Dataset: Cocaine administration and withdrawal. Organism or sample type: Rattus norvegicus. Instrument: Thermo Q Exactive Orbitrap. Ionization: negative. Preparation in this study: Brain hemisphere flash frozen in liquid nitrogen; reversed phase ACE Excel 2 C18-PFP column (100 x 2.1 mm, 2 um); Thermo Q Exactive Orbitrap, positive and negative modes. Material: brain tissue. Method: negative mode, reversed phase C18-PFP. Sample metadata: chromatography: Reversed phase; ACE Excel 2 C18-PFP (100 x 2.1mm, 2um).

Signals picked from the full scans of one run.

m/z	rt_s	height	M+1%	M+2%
886.0	49	1.5e4	39	-
424.4	49	1.2e4	-	-
844.9	49	1.1e4	54	-
839.3	49	1.1e4	-	-
541.0	49	7.1e3	-	-
892.9	49	2.6e4	53	18
181.0	49	1.2e4	-	-
201.0	49	1.0e4	-	-
705.2	49	7.3e3	-	-
372.1	49	6.9e3	-	-
325.1	49	1.2e4	22	28
770.1	49	7.8e3	45	19
297.3	49	6.8e3	33	-
288.1	49	6.2e3	-	-
197.1	50	2.5e4	9	-
292.2	50	7.8e3	-	-
196.1	50	6.4e3	-	-
127.0	50	6.1e3	-	-
222.1	50	4.7e4	10	9
236.0	50	2.0e4	-	-
206.1	50	1.1e4	-	-
647.1	50	6.9e3	-	-
215.1	51	9.9e3	-	-
970.2	51	9.5e3	78	-
932.2	51	8.6e3	46	-
359.2	51	2.0e4	18	-
710.9	51	1.0e4	-	-
845.0	51	8.4e3	44	-
276.1	51	7.1e3	-	-
208.0	52	2.1e4	18	-
874.0	52	1.6e4	35	22
605.0	52	1.3e4	38	-
545.2	52	8.0e3	-	-
587.0	52	7.7e3	-	-
820.2	52	7.5e3	33	-
839.2	52	1.3e4	33	17
817.1	53	5.2e4	35	12
387.0	53	2.2e4	22	25
262.0	53	1.9e4	-	-
533.9	53	1.1e4	22	8
